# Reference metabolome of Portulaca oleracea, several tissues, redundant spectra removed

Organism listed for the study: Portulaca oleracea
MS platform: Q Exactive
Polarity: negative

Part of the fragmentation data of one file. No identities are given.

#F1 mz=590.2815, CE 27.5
strong (>30%): 61.9870
weak (<5%): 59.0124

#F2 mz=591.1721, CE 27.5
strong (>30%): 149.0235 164.0470 190.0263 205.0500 223.0606 367.1031
medium (5-30%): 121.0284 175.0028 179.0704 193.0135 208.0371 224.0639 352.0795
weak (<5%): 152.0106 163.0393 191.0315 206.0538 247.0603 337.0562 368.1064

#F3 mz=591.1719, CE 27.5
strong (>30%): 149.0235 164.0469 190.0264 205.0500 223.0606 367.1031
medium (5-30%): 59.0125 71.0125 113.0233 121.0284 161.0235 163.0392 167.1070 175.0027 179.0704 193.0135 208.0370 224.0639 352.0795
weak (<5%): 89.0232 101.0231 135.0443 163.0749 191.0309 206.0537 247.0608 337.0574 368.1066

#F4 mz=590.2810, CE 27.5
strong (>30%): 61.9870 71.0125 277.2163 279.2325 527.2859
medium (5-30%): 59.0124 75.0073 78.9578 85.0280 113.0234 152.9944 267.0726 280.2366 504.3084 528.2899
weak (<5%): 161.9735 182.2202 335.8701 505.2536

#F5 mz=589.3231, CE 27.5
strong (>30%): 293.2122
medium (5-30%): 59.0125 113.0962 171.1020 253.0928 275.2016 294.2159
weak (<5%): 61.9870 71.0125 89.0231 101.0232

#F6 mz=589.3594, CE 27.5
strong (>30%): 59.0125
medium (5-30%): 61.9870
weak (<5%): 469.3171

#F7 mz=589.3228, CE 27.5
strong (>30%): 75.0074

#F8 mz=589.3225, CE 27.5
strong (>30%): 75.0074

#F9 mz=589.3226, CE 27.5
strong (>30%): 59.0125 485.3132
medium (5-30%): 71.0124 85.0282 101.0232 113.0231 128.0347 206.9168 355.7906 486.3090 503.3213 589.3275
weak (<5%): 52.9437

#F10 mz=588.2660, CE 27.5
strong (>30%): 130.0863 544.2764
medium (5-30%): 59.0125 545.2792
weak (<5%): 71.0124 101.0231 131.0894 229.1441 502.2651

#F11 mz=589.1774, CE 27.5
strong (>30%): 69.0332 185.0085
medium (5-30%): 59.0125 71.0124 89.0231 97.0283 99.0076 141.0187 223.0972 403.1606 589.1772
weak (<5%): 55.0175 179.0556 179.1069

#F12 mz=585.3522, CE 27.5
strong (>30%): 61.9870

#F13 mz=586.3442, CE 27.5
strong (>30%): 61.9870

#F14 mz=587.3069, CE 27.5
strong (>30%): 291.1965
medium (5-30%): 59.0125 71.0126 89.0232 101.0232 165.1275 247.2064 253.0926 292.2002
weak (<5%): 113.0232 273.1858

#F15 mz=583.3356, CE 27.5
strong (>30%): 61.9870
weak (<5%): 281.2486 282.2521

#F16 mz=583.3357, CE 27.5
strong (>30%): 61.9870

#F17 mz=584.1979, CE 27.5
strong (>30%): 61.9870

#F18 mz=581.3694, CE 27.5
strong (>30%): 59.0125
medium (5-30%): 80.9638
weak (<5%): 277.2173

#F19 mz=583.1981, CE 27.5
strong (>30%): 78.9577 80.9639 82.9597 115.9197 152.9952 196.8942 583.1980
medium (5-30%): 71.0125 78.9847 79.9561 94.9796 96.9588 96.9686 96.9755 98.9548 99.9247 116.9274 164.9856 179.8915 180.8996 225.0068 227.0026 235.9172 236.9260 252.9207 255.2326 475.1543 483.2711

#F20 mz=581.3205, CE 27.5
strong (>30%): 61.9870

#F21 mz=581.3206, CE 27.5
strong (>30%): 61.9870

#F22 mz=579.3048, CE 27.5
strong (>30%): 61.9870

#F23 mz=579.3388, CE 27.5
strong (>30%): 59.0125 519.3171
medium (5-30%): 71.0125 73.0282 85.0282 89.0232 101.0232 113.0233 357.2645 375.2749 520.3207 537.3278
weak (<5%): 83.0126 119.0339 161.0446

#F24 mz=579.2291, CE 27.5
strong (>30%): 59.0125 71.0125
medium (5-30%): 69.0331 73.0282 83.0129 85.0282 87.0074 89.0233 96.9588 101.0233 113.0233 119.0340 149.0239 150.0307 161.0447 164.0466 165.0549 195.0652 327.1237 475.2184 476.2234 493.2273 519.3178 547.1821
weak (<5%): 99.0076 134.0360 179.0548 537.3300

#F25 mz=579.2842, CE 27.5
strong (>30%): 80.9639 579.2843
medium (5-30%): 71.0125 78.9847 79.9560 94.9796 96.9589 122.9748 148.9905 152.9853 164.9855 225.0070
weak (<5%): 85.0283 87.0075 101.0232 106.9796 125.0231 134.9747 182.9962 206.9964 279.2327 299.0439

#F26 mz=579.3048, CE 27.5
strong (>30%): 61.9870
medium (5-30%): 80.9639 82.9597

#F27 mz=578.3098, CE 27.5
strong (>30%): 199.1334 578.3092
medium (5-30%): 78.9579 153.1278 181.1229 363.2552 381.2656 396.1793
weak (<5%): 61.9868 140.0105 165.1274 200.1363 214.0479 215.1282

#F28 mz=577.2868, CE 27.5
strong (>30%): 59.0125 341.2331 533.2969
medium (5-30%): 71.0125 73.0282 85.0283 87.0075 89.0233 101.0233 113.0233 171.1015 193.1226 211.1329 225.1487 253.0927 293.2126 311.2225 329.2329 342.2367 473.2754 491.2855 534.3001
weak (<5%): 61.9871 83.0127 84.0205 97.0647 229.1440 287.0570

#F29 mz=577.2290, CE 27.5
strong (>30%): 401.1813
medium (5-30%): 59.0125 71.0125 85.0282 89.0231 101.0232 113.0233 134.0363 161.0236 177.1277 193.0499 402.1847 577.2284
weak (<5%): 73.0282 83.0126 133.0285 160.0155 221.1178

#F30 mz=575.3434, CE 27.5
strong (>30%): 59.0125
medium (5-30%): 61.9869 71.0126 78.9578 88.9869 96.9588 101.0233 113.0230 152.9951 471.3311 489.3368 575.3419
weak (<5%): 60.0824 69.0760 85.0283 93.1094 99.0072 271.7855 272.0570 313.2296 338.3813 546.7900

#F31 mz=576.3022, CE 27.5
strong (>30%): 61.9870

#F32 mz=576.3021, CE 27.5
strong (>30%): 61.9870

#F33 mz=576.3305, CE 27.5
strong (>30%): 80.9639 277.2171 502.2939
medium (5-30%): 59.0125 78.9577 79.9560 94.9796 164.9855 224.0687 225.0067 278.2203 503.2971
weak (<5%): 71.0126 78.9846 122.9747 148.9903 152.9956 168.0421

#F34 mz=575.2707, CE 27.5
strong (>30%): 59.0125 71.0125 73.0282 531.2809
medium (5-30%): 61.9871 83.0126 85.0282 88.9868 89.0232 96.9592 101.0232 113.0233 291.1966 309.2065 486.2699 489.2717 515.3246 532.2841
weak (<5%): 60.9917 69.0331 72.9917 87.0077 99.0076 111.0076 130.0863 247.2069 327.2192

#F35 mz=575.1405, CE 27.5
strong (>30%): 69.0332 185.0083
medium (5-30%): 96.9589 97.0283 99.0076 141.0183
weak (<5%): 55.0176 186.0117

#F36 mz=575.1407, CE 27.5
strong (>30%): 69.0332 185.0083
medium (5-30%): 97.0283 99.0076 141.0183
weak (<5%): 55.0175 59.0125 71.0125

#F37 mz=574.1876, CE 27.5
strong (>30%): 78.9577 152.9949 196.8941
medium (5-30%): 99.9246 114.9481 115.9196 116.9273 141.9592 179.8913 180.9002 205.9305 235.9182 277.2170 277.9527 514.1422 538.1663 556.1769 574.1871
weak (<5%): 96.9589 96.9683 98.9548 150.9788 178.8834 431.2199 497.1402

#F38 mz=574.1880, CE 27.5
strong (>30%): 78.9578 152.9949 196.8941
medium (5-30%): 61.9870 96.9684 99.9245 115.9197 116.9274 141.9591 179.8914 180.8995 277.2171 431.2190 474.2625 514.1423 538.1667 556.1763 574.1868
weak (<5%): 96.9586 98.9547 114.9481 181.9065 196.0367 204.9233 222.9337 235.9180 497.1395

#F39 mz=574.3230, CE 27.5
strong (>30%): 59.0125 574.3229
medium (5-30%): 71.0125 85.0282 89.0232 101.0232 113.0233 119.0338 158.1177
weak (<5%): 73.0282 83.0126 115.0753 156.1016 161.0447 320.1712 515.3229 556.3139

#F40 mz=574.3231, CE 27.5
strong (>30%): 59.0125 574.3231
medium (5-30%): 71.0125 85.0282 89.0232 101.0232 113.0232 119.0339 155.1071 200.1283
weak (<5%): 73.0282 83.0125 95.0126 157.0861 158.1176 179.0557 362.1834 515.3245 556.3124

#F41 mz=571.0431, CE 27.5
strong (>30%): 96.9588 491.0864
medium (5-30%): 59.0125 79.9561 148.0521 241.0020 283.0128 405.0859 447.0963 492.0889
weak (<5%): 71.0124 80.9639 138.9697 150.9697 163.0757

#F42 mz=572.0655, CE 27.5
strong (>30%): 111.0076 191.0190
medium (5-30%): 85.0282 87.0074
weak (<5%): 192.0226

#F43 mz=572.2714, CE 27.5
strong (>30%): 130.0863 528.2814
medium (5-30%): 59.0125 486.2707 529.2839
weak (<5%): 71.0127 131.0897

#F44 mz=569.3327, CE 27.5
strong (>30%): 59.0125
medium (5-30%): 78.9576 96.9588 152.9954
weak (<5%): 467.3006

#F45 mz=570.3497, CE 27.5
strong (>30%): 61.9870

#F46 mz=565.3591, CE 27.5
strong (>30%): 59.0125 505.3381
medium (5-30%): 71.0125 73.0282 85.0282 89.0232 101.0233 113.0233 361.2958 506.3411 523.3481
weak (<5%): 57.0332 83.0126 95.0128 161.0446 524.3526

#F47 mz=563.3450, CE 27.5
strong (>30%): 59.0125 503.3224
medium (5-30%): 71.0125 73.0282 85.0282 89.0232 101.0232 113.0233 119.0339 161.0446 504.3258 521.3327
weak (<5%): 95.0126 121.1012 201.1490 359.2799 363.2021 522.3368

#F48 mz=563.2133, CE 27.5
strong (>30%): 59.0125 71.0125 73.0282 101.0232 341.1392
medium (5-30%): 83.0126 85.0282 89.0232 113.0233 119.0338 160.0521 161.0448 189.0548 190.0629 205.0863 311.1282 503.1940 503.3219 521.3324
weak (<5%): 87.0074 95.0125 131.0341 143.0341 149.0446 172.0524 173.0596 296.1056 342.1424

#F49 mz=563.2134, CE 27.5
strong (>30%): 59.0125 71.0125 387.1659 503.3224
medium (5-30%): 73.0282 85.0283 89.0231 101.0232 113.0232 119.0339 134.0363 160.0156 161.0238 161.0445 163.1118 175.0391 193.0498 207.1019 327.2172 388.1691 521.3329 563.2116
weak (<5%): 83.0125 132.0204 504.3262

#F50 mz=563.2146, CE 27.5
strong (>30%): 59.0125 71.0125 387.1661 503.3228
medium (5-30%): 85.0283 89.0232 101.0233 113.0234 119.0338 132.0206 134.0364 160.0157 161.0237 161.0441 163.1121 175.0391 193.0499 207.1015 388.1689 401.1815 521.3329 563.2127
weak (<5%): 73.0282 83.0126 95.0126 133.0286 369.1557 504.3264

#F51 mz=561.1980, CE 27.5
strong (>30%): 59.0125 136.0156 151.0392 357.1341
medium (5-30%): 71.0126 73.0282 101.0233 113.0233 121.0285 358.1368 501.3078
weak (<5%): 83.0126 85.0283 89.0231 137.0245 152.0427 161.0446 191.0558 342.1113
